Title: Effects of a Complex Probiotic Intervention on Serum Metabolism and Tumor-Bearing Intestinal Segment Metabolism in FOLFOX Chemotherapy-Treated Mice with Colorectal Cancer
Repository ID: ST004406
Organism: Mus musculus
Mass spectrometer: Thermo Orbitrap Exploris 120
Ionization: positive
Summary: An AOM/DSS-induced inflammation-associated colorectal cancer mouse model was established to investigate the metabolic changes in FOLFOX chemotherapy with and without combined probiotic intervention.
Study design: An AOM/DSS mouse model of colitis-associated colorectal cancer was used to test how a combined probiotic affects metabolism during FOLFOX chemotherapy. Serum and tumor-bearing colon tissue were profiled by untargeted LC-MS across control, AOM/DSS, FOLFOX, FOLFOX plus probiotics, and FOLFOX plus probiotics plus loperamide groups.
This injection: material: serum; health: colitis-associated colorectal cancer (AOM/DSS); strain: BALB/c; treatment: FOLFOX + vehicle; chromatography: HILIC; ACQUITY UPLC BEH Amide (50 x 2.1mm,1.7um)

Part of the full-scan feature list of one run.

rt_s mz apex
169 287.093 9.8e4
169 309.043 8.1e4
169 386.288 7.8e4
169 210.074 7.7e4
169 137.107 6.2e4
170 277.089 2.6e6
170 259.115 2.5e6
170 104.053 2.4e6
170 549.803 1.7e6
170 390.106 1.2e6
170 406.080 1.0e6
170 241.105 8.3e5
170 293.063 8.2e5
170 275.089 7.7e5
170 102.055 3.5e5
170 430.162 2.9e5
170 103.087 2.1e5
170 319.103 1.7e5
170 393.105 1.3e5
170 126.991 1.3e5
170 163.050 1.3e5
170 304.061 1.2e5
170 106.049 1.1e5
170 87.026 1.1e5
170 183.113 9.4e4
170 202.069 8.0e4
170 473.135 7.8e4
170 303.087 7.7e4
170 134.032 6.9e4
170 88.087 6.7e4
170 302.103 6.1e4
171 428.301 1.2e6
171 346.222 3.7e5
171 148.043 3.3e5
171 151.058 1.9e5
171 116.082 1.9e5
171 348.134 1.9e5
171 115.087 1.6e5
171 264.062 1.4e5
171 266.172 1.2e5
171 266.150 1.1e5
171 92.017 1.0e5
171 191.139 8.6e4
172 239.100 1.6e6
172 148.097 1.4e6
172 120.048 1.1e6
172 221.092 1.1e6
172 255.074 8.5e5
172 283.069 8.4e5
172 246.134 7.9e5
172 102.037 5.5e5
172 256.094 4.9e5
172 217.118 4.9e5
172 245.150 3.5e5
172 249.085 3.3e5
172 138.041 2.4e5
172 184.073 2.1e5
172 169.061 2.0e5
172 265.058 1.8e5
172 297.121 1.7e5
172 112.050 1.4e5
172 234.087 1.4e5
172 95.060 1.3e5
172 128.082 1.1e5
172 268.098 1.0e5
172 204.995 6.4e5
172 121.040 5.2e5
172 259.079 3.8e5
172 496.340 3.6e5
172 699.576 3.4e5
172 140.047 3.2e5
172 168.077 3.0e5
172 218.092 3.0e5
172 525.102 2.9e5
172 887.098 2.5e5
172 786.601 2.2e5
172 650.116 2.2e5
172 895.084 2.1e5
172 957.590 1.9e5
172 237.087 1.9e5
172 524.371 1.8e5
172 146.980 1.6e5
172 257.117 1.6e5
172 242.079 1.3e5
172 279.134 1.1e5
172 520.339 1.1e5
173 148.004 3.0e6
173 773.077 3.0e6
173 876.110 2.9e6
173 523.048 2.3e6
173 108.011 2.2e6
173 398.033 1.9e6
173 1018.152 1.4e6
173 163.978 1.4e6
173 127.021 1.2e6
173 89.035 1.1e6
173 1143.166 9.4e5
173 768.121 9.3e5
173 539.020 8.9e5
173 697.101 8.8e5
173 648.063 8.1e5
173 688.588 6.7e5
173 585.555 5.5e5
173 645.055 5.4e5
173 822.116 5.2e5
173 127.019 5.2e5
173 593.540 4.8e5
173 1145.167 4.7e5
173 718.556 4.4e5
173 1023.104 4.3e5
173 707.563 4.3e5
173 813.603 3.9e5
173 656.047 3.8e5
173 518.092 3.8e5
173 143.048 3.7e5
173 144.982 3.7e5
173 884.624 3.7e5
173 781.062 3.5e5
173 710.569 3.5e5
173 759.609 3.0e5
173 273.018 2.9e5
173 898.088 2.9e5
173 637.070 2.8e5
173 771.068 2.7e5
173 824.592 2.6e5
173 689.089 2.5e5
173 896.082 2.4e5
173 657.046 2.4e5
173 835.583 2.1e5
173 246.022 2.1e5
173 400.029 2.0e5
173 541.017 2.0e5
173 703.574 1.9e5
173 223.006 1.8e5
173 1021.092 1.8e5
173 843.569 1.7e5
173 781.562 1.6e5
173 586.056 1.6e5
173 150.000 1.6e5
173 507.145 1.5e5
173 189.018 1.5e5
173 960.597 1.5e5
173 1039.078 1.5e5
173 447.221 1.4e5
173 306.994 1.4e5
173 949.608 1.4e5
173 790.048 1.4e5
173 906.077 1.3e5
173 777.070 1.3e5
173 770.568 1.3e5
173 1020.096 1.3e5
173 1148.113 1.3e5
173 648.563 1.2e5
173 969.582 1.2e5
173 968.584 1.1e5
173 825.092 1.0e5
173 1031.090 1.0e5
173 1021.598 9.8e4
173 157.097 2.6e6
173 143.118 8.3e5
173 156.077 6.2e5
173 227.103 4.6e5
173 101.071 4.4e5
173 274.165 3.4e5
173 832.577 3.2e5
173 770.070 3.1e5
173 190.082 2.9e5
173 145.097 2.0e5
173 88.039 1.9e5
173 255.134 1.9e5
173 958.588 1.8e5
173 237.123 1.6e5
173 219.076 1.5e5
173 700.077 1.4e5
173 594.039 1.2e5
173 833.074 1.0e5
173 87.055 8.9e4
174 147.113 2.8e6
174 168.044 9.2e5
174 160.097 5.7e5
174 180.087 4.9e5
174 84.081 4.3e5
174 574.559 3.1e5
174 266.054 2.9e5
174 162.076 2.8e5
174 152.071 2.7e5
174 249.098 2.5e5
174 183.076 2.2e5
174 583.048 2.1e5
174 236.103 2.1e5
174 168.066 2.0e5
174 762.083 1.8e5
174 352.129 1.8e5
174 125.071 1.8e5
174 312.067 1.6e5
174 136.062 1.4e5
174 144.066 1.4e5
174 309.166 1.4e5
175 388.035 3.0e6
175 413.998 2.8e6
